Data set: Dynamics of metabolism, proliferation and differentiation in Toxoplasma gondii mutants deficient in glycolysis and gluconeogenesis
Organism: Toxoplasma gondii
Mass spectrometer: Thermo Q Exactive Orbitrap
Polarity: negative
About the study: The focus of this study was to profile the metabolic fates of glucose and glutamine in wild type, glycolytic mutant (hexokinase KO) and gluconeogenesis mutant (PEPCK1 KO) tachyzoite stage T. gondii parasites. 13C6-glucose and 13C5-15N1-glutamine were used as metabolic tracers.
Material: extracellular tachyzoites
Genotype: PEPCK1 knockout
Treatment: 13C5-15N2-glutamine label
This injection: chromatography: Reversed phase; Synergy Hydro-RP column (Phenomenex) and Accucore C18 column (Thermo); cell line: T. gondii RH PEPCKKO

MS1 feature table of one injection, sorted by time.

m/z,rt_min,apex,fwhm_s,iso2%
316.764,17.49,2.0e5,11,-
324.758,17.49,1.9e5,8,-
296.883,17.49,1.8e5,17,-
328.753,17.49,1.7e5,9,-
175.882,17.49,1.4e5,10,-
178.822,17.49,8.9e4,4,-
303.145,17.49,7.8e4,7,-
177.018,17.49,7.4e4,21,-
213.967,17.49,7.1e4,6,-
330.751,17.49,7.0e4,3,-
111.044,17.49,6.8e4,4,-
412.895,17.49,6.8e4,8,-
320.759,17.49,6.1e4,6,-
130.874,17.49,1.6e5,32,-
316.801,17.49,1.5e5,41,-
520.833,17.49,1.4e5,10,-
232.952,17.49,9.4e4,13,-
632.818,17.49,8.5e4,11,-
272.908,17.49,7.7e4,10,-
205.071,17.49,7.5e4,4,-
312.855,17.50,2.7e5,29,-
308.864,17.50,1.8e5,37,-
176.951,17.50,1.3e5,17,-
322.761,17.50,7.6e4,9,-
522.828,17.50,6.5e4,2,-
376.895,17.50,6.2e4,4,-
284.114,17.50,6.0e4,2,-
125.899,17.50,1.1e5,6,-
299.259,17.50,9.3e4,2,-
158.928,17.50,8.5e4,18,-
396.868,17.50,8.1e4,7,-
454.840,17.50,7.5e4,9,-
341.234,17.50,7.3e4,4,-
221.903,17.50,6.1e4,1,-
580.804,17.50,5.9e4,2,-
326.755,17.51,1.7e5,10,-
188.893,17.51,1.5e5,18,-
324.796,17.51,1.1e5,10,-
298.798,17.51,7.3e4,7,-
190.890,17.51,1.8e5,11,-
156.929,17.51,1.5e5,15,-
526.776,17.51,1.1e5,10,-
125.060,17.51,1.0e5,6,-
177.055,17.51,8.8e4,19,-
185.045,17.51,6.8e4,5,-
243.160,17.51,6.6e4,9,-
146.900,17.52,1.3e5,9,-
221.082,17.52,7.3e4,3,-
466.817,17.52,2.4e5,21,-
430.861,17.52,1.4e5,22,-
125.899,17.52,1.3e5,2,-
456.788,17.52,1.3e5,23,-
165.930,17.52,6.8e4,14,-
508.804,17.53,2.1e5,23,-
137.872,17.53,9.5e4,16,-
168.919,17.53,8.6e4,8,-
337.862,17.53,8.4e4,2,-
192.889,17.53,6.5e4,6,-
198.922,17.53,2.5e5,18,-
318.891,17.53,1.7e5,19,-
468.818,17.53,1.4e5,17,-
202.918,17.53,1.1e5,11,-
340.855,17.53,1.0e5,12,-
414.890,17.53,6.5e4,4,-
253.773,17.53,6.5e4,6,-
182.859,17.54,3.0e5,14,-
282.936,17.54,2.4e5,20,-
144.942,17.54,1.8e5,51,-
178.904,17.54,1.2e5,38,-
130.965,17.54,1.1e5,12,-
406.847,17.54,1.0e5,13,-
424.843,17.54,9.5e4,13,-
564.830,17.54,8.7e4,6,-
364.870,17.54,8.1e4,8,-
138.906,17.54,2.5e5,49,-
154.932,17.54,2.2e5,19,-
328.881,17.54,2.0e5,12,-
200.919,17.54,1.3e5,15,-
207.918,17.54,1.2e5,35,-
326.793,17.54,1.1e5,12,-
219.984,17.54,7.6e4,9,-
202.964,17.54,7.2e4,24,-
259.934,17.54,6.5e4,6,-
386.841,17.54,1.6e5,25,-
291.884,17.54,1.1e5,24,-
246.852,17.54,7.5e4,2,-
518.832,17.55,3.5e5,14,-
378.919,17.55,2.8e5,30,-
126.978,17.55,1.9e5,37,-
524.850,17.55,1.6e5,27,-
524.776,17.55,1.3e5,21,-
254.941,17.55,1.2e5,11,-
252.903,17.55,9.6e4,17,-
202.960,17.55,9.4e4,12,-
462.880,17.55,7.8e4,6,-
270.914,17.55,7.2e4,19,-
578.791,17.55,7.0e4,3,-
330.827,17.55,6.4e4,4,-
111.019,17.55,6.0e4,3,-
326.830,17.55,2.8e5,41,-
